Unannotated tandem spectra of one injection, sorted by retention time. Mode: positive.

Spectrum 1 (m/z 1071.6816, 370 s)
m_z = [163.0595,165.1620,245.2246,246.2262,263.2347,264.2381,281.2480,337.2710,338.2748,355.2812,356.2838,357.2762,499.3250]
intensity = [7,5,19,5,90,16,5,43,8,100,18,11,10]

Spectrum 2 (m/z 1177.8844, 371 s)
m_z = [357.2760,358.2804,359.2826,375.2867,376.2891,393.2982,494.3217,767.5779,768.5900,785.5914,786.5935,787.5964]
intensity = [100,25,4,50,13,6,3,9,5,83,46,11]

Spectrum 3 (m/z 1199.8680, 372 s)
m_z = [410.3230,415.2788,416.2833,417.2885,433.2896,434.2898,516.3015,517.3082,518.3228,807.5721,808.5753,809.5842]
intensity = [4,100,29,4,23,4,3,3,4,78,45,12]

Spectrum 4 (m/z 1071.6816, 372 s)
m_z = [163.0587,245.2239,263.2352,264.2389,281.2419,337.2720,338.2735,355.2809,356.2831,357.2798,499.3261,500.3224,517.3301,661.3785]
intensity = [8,23,72,13,3,40,10,100,20,9,13,3,4,4]

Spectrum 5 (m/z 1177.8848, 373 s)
m_z = [339.2668,357.2768,358.2794,359.2833,375.2869,376.2920,393.2957,767.5782,768.5866,785.5908,786.5951,787.5970]
intensity = [3,100,24,3,48,12,5,8,4,72,40,10]

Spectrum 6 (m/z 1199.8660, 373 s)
m_z = [415.2795,416.2827,417.2893,433.2907,434.2926,807.5724,808.5776,809.5778]
intensity = [100,28,4,20,4,64,31,10]

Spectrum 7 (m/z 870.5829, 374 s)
m_z = [337.2718,338.2747,478.2900,479.2953]
intensity = [100,22,23,5]

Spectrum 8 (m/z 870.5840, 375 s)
m_z = [337.2716,338.2749,339.2773,478.2906,479.2915]
intensity = [100,23,4,27,6]

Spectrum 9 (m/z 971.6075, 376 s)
m_z = [104.1075,184.0719,185.0753,337.2591,337.2802,338.2957,355.2760,478.2868,494.3254,495.3274,496.3251,516.3075]
intensity = [4,16,4,5,5,4,3,4,100,25,5,4]

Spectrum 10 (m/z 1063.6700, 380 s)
m_z = [184.0726,185.0771,478.2928,479.2903,482.3257,483.2426,520.3370,521.3437,522.3438,542.3199,543.3166,544.3381,545.3397,546.3471,566.3156,567.3176,568.3406,584.3659,590.3231,591.3268,1061.6520,1063.6685]
intensity = [100,6,11,4,4,3,92,22,6,14,7,74,32,8,9,4,6,7,10,3,5,42]

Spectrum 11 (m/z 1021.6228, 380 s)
m_z = [184.0719,185.0753,520.3358,542.3179,543.3218,544.3364,545.3391,546.3400]
intensity = [70,4,8,16,5,100,31,5]

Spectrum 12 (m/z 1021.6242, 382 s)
m_z = [184.0721,520.3363,521.3401,522.3409,542.3178,543.3200,544.3359,545.3398]
intensity = [9,100,28,5,16,4,10,3]

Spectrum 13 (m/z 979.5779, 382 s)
m_z = [184.0731,198.0501,216.0631,282.2752,337.2702,338.2726,361.2721,362.2704,460.2815,461.2720,478.2905,479.2916,480.3011,484.2784,485.2880,500.2733,501.2778,502.2904,503.2971,504.2978,520.3361,521.3507,544.3435]
intensity = [5,3,7,5,23,9,30,9,21,4,85,20,4,21,3,16,9,100,22,5,16,5,4]

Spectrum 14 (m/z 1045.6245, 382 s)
m_z = [104.1079,184.0732,520.3378,521.3413,522.3439,523.3479,542.3185,544.3382,568.3390,1041.6809,1042.6840]
intensity = [6,12,100,49,20,3,8,4,4,9,4]

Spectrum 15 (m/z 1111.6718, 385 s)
m_z = [104.1074,184.0736,520.3399,521.3364,542.3200,543.3218,544.3359,545.3386,546.3430,566.3178,567.3223,568.3353,569.3398,570.3457,590.3181,591.3209,647.4426,671.4388,1109.6561,1111.6667]
intensity = [17,14,15,5,21,8,100,34,4,10,5,96,29,7,18,6,5,4,10,39]

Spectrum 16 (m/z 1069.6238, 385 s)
m_z = [104.1070,105.1084,184.0723,520.3359,521.3399,522.3417,523.3399,542.3171,543.3184,544.3349,545.3395,546.3420,547.3440,566.3173,568.3347,569.3397,570.3393,590.3190,1064.6689,1065.6733,1066.6807,1067.6873]
intensity = [22,4,19,63,49,23,5,23,8,100,57,26,7,11,43,15,3,4,12,29,14,5]

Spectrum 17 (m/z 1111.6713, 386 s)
m_z = [104.1078,184.0737,520.3365,521.3393,542.3198,543.3281,544.3362,545.3406,546.3453,566.3192,567.3251,568.3369,569.3408,570.3459,590.3168,591.3226,647.4397,1109.6564,1111.6714]
intensity = [17,11,14,6,26,9,100,30,7,18,7,89,29,4,21,8,4,13,41]

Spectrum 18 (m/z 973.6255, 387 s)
m_z = [104.1083,184.0724,313.2718,454.2947,496.3377,497.3378,520.3371,521.3406,522.3495,542.3221]
intensity = [7,21,7,3,10,4,100,25,5,4]

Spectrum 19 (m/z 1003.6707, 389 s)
m_z = [104.1084,184.0724,185.0752,459.2441,496.3372,497.3429,498.3401,506.3570,508.3375,509.3398,518.3187,519.3204,520.3381,542.3202,544.3415,991.6766,1001.7136,1003.6781]
intensity = [6,87,4,4,100,30,8,19,41,11,31,9,6,3,4,4,4,13]

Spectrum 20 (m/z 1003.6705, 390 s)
m_z = [104.1057,184.0738,185.0740,459.2493,496.3378,497.3399,498.3490,499.3464,506.3575,507.3642,508.3393,509.3398,518.3197,519.3196,520.3288,542.3146,544.3362,545.3378,991.6805,992.6711,1001.6892,1003.6702]
intensity = [8,100,4,3,92,34,4,3,14,5,24,7,39,8,5,7,7,3,5,6,3,11]

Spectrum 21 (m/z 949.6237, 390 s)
m_z = [184.0724,185.0768,478.3232,496.3387,497.3400,498.3414,518.3209]
intensity = [100,9,3,98,32,4,9]

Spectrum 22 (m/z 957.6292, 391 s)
m_z = [184.0729,185.0776,496.3363,497.3398,518.3181]
intensity = [78,3,100,20,5]

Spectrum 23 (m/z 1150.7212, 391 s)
m_z = [184.0710,496.3377,497.3416,498.3436,518.3240]
intensity = [32,100,24,7,4]

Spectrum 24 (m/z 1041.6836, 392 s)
m_z = [104.1069,184.0727,185.0766,454.2916,496.3376,497.3405,498.3461,518.3174,519.3245,520.3393,521.3488,528.3361,542.3182,543.3207,544.3336,545.3455,546.3499,547.3548,568.3383,586.3290,1037.6617,1038.6505,1039.6774,1041.6884]
intensity = [9,100,9,7,100,32,10,27,13,32,6,3,15,6,26,8,50,14,3,7,3,6,15,24]

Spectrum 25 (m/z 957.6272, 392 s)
m_z = [184.0732,185.0782,313.2739,363.2904,454.2927,476.2726,496.3367,497.3435,498.3418,503.2915,504.3118,506.3569,508.3416,518.3214]
intensity = [100,4,6,4,9,8,74,13,5,3,6,8,8,23]

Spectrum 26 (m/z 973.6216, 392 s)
m_z = [104.1079,184.0718,313.2692,454.2931,455.2979,459.2482,496.3360,497.3379,502.3355,518.3199,519.3251,520.3383,521.3411,522.3406]
intensity = [7,16,6,13,3,5,12,4,4,72,17,100,22,7]

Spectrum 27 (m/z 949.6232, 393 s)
m_z = [184.0726,185.0759,496.3373,497.3408,498.3437]
intensity = [70,4,100,27,4]

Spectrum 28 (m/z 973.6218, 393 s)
m_z = [104.1077,184.0728,313.2722,436.2855,454.2921,455.2961,459.2434,476.2789,496.3380,497.3429,518.3209,519.3219,520.3376,521.3411,522.3446]
intensity = [4,16,7,6,24,6,7,4,12,4,72,17,100,27,5]

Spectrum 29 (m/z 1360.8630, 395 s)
m_z = [436.2812,454.2895,455.2936,456.2930,496.3364,497.3420,518.3157,907.5807,908.5834,909.6123]
intensity = [3,100,25,5,24,4,3,19,6,3]

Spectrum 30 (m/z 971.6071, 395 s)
m_z = [104.1078,184.0731,459.2462,496.3360,497.3410,518.3181,519.3207,520.3318]
intensity = [10,5,5,33,7,100,25,13]

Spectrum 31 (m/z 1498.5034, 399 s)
m_z = [496.3356,497.3427,522.3558,991.5828,991.6709,992.5590,992.6766,993.6851,994.6825,1014.6357,1017.6865,1018.6913,1019.7123,1043.7004]
intensity = [27,6,3,9,100,4,57,13,10,4,9,11,3,4]

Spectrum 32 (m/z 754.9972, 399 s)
m_z = [104.1080,184.0740,459.2452,496.3374,497.3430,498.3432,518.3197,519.3253,520.3288]
intensity = [21,9,15,98,27,6,100,30,7]

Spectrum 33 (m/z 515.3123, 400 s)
m_z = [104.1080,146.9821,313.2712,459.2460,460.2508]
intensity = [30,6,6,100,6]

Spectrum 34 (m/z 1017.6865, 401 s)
m_z = [104.1080,184.0724,459.2469,478.3279,496.3375,497.3407,498.3434,510.3520,518.3194,519.3228,520.3300,522.3536,523.3575,524.3599,625.4556,1013.6578,1014.6672,1015.6672,1017.6881]
intensity = [14,61,6,4,100,29,4,3,60,20,6,82,22,4,3,9,9,4,42]

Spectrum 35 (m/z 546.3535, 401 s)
m_z = [104.1062,146.9824,184.0729,185.0757,339.2867,340.2863,485.2624,486.2641,544.3279,546.3515]
intensity = [13,18,100,7,18,4,8,3,3,8]

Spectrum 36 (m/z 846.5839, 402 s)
m_z = [104.1076,459.2444,460.2510,518.3193,519.3213,520.3287]
intensity = [15,19,7,100,26,6]

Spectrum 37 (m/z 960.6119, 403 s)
m_z = [184.0746,339.2870,340.2904,419.2534,462.2949,463.2986,480.3058,481.3090,482.3115,522.3529,523.3562]
intensity = [4,33,7,4,18,5,100,29,5,32,10]

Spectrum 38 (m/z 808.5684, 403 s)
m_z = [184.0739,198.0525,216.0622,265.2489,266.2851,308.2939,339.2871,340.2905,341.2998,419.2516,420.2625,438.2937,462.2940,463.3029,480.3059,481.3123,482.3148]
intensity = [12,4,11,3,4,8,100,29,6,12,5,5,23,7,81,23,4]

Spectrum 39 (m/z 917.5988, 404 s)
m_z = [104.1058,198.0533,216.0611,266.2838,339.2869,340.2900,398.3243,419.2579,420.2523,420.2823,438.2962,439.2953,462.2941,463.3014,480.3048,481.3091,482.3143,482.3528,485.2585,544.3342]
intensity = [3,3,3,4,43,11,4,3,3,4,45,13,19,6,100,27,3,4,3,9]

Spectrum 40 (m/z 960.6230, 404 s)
m_z = [104.1072,184.0723,339.2866,462.2950,480.3054,481.3076,522.3529,523.3560,524.3601]
intensity = [4,7,9,5,29,8,100,31,6]

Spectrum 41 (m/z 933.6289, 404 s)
m_z = [104.1061,184.0731,438.3059,478.3249,496.3373,497.3391,498.3433,522.3510,544.3336]
intensity = [4,11,3,6,100,29,4,4,6]

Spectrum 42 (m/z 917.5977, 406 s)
m_z = [104.1087,184.0751,198.0475,266.2806,339.2447,339.2862,340.2875,398.3238,399.3315,400.2855,419.2641,420.2806,438.2956,439.2996,462.2999,463.3018,480.2403,480.3075,481.3081,482.3116,482.3613,485.2644,522.3515,523.3578,524.3627,544.3350,545.3456,546.3424]
intensity = [13,5,7,7,6,54,20,43,12,4,4,7,46,11,21,12,5,100,29,9,14,18,10,5,5,37,14,5]

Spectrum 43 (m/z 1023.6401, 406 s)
m_z = [104.1093,184.0729,485.2571,496.3326,497.3394,498.3448,504.3430,518.3196,522.3534,523.3560,524.3596,544.3369,545.3369,546.3438,547.3415,1018.6791,1019.6881,1020.6996]
intensity = [16,13,4,16,12,11,3,13,65,37,16,100,23,7,4,3,11,5]

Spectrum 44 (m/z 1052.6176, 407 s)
m_z = [104.1076,184.0718,485.2619,522.3527,523.3517,544.3340,545.3395,546.3378,1043.6927]
intensity = [10,3,3,39,10,100,29,6,3]

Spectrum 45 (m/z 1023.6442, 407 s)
m_z = [104.1077,184.0729,245.2210,247.0548,337.2697,338.2801,473.2607,485.2654,496.3374,497.3423,498.3436,502.3192,504.3399,505.3658,510.3513,511.3616,518.3173,519.3281,522.2870,522.3524,523.3595,524.3639,540.3229,544.3354,545.3433,546.3424,1018.7173,1019.7017]
intensity = [20,20,3,3,20,7,5,10,16,10,8,7,4,3,9,4,16,4,5,83,22,6,4,100,34,11,4,7]

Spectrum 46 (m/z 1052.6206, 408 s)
m_z = [104.1071,485.2627,496.3365,522.3533,523.3541,532.3314,539.3151,544.3350,545.3375,546.3448]
intensity = [10,8,4,40,13,4,4,100,28,5]

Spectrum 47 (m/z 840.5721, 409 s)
m_z = [104.1076,485.2608,486.2621,544.3344,545.3372,546.3389]
intensity = [20,25,8,100,28,6]

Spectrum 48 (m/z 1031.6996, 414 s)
m_z = [104.1085,184.0739,337.2717,339.2876,504.3643,506.2876,506.3165,508.3790,510.2596,510.3547,511.3560,512.3609,518.3256,520.2656,522.2710,522.3522,523.3568,524.2993,524.3651,532.3444,544.3361,545.3280,548.3578,549.3665,570.3474,572.3678,1031.7059]
intensity = [7,18,4,7,3,4,5,8,3,87,24,4,3,4,4,100,34,12,8,11,7,3,7,4,4,6,16]

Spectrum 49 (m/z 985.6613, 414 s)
m_z = [104.1088,184.0716,339.2904,464.3031,473.2755,480.3167,480.3492,504.3434,510.3528,511.3550,522.2901,522.3542,523.3538,524.2914,524.3503,532.3416,533.3378,545.3428,572.2271]
intensity = [15,7,8,14,4,8,10,3,17,7,4,100,24,4,11,12,6,5,3]

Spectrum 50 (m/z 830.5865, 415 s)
m_z = [104.1077,471.2833,473.2608,474.2658,530.3570,532.3350,533.3381,534.3403]
intensity = [19,3,29,7,11,100,29,5]

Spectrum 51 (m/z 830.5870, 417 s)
m_z = [104.1077,471.2849,473.2603,474.2588,530.3575,532.3354,533.3408,534.3439]
intensity = [23,3,29,6,8,100,29,5]

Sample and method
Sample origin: Mus musculus
Instrument: maXis 4G
Study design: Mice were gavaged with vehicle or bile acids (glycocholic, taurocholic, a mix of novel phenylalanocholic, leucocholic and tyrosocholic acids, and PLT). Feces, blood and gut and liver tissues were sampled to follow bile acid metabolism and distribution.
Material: jejunum
Treatment: glycocholic acid gavage
Extract: methanol-water (7:3)
Study: Bile acids gavage experiment
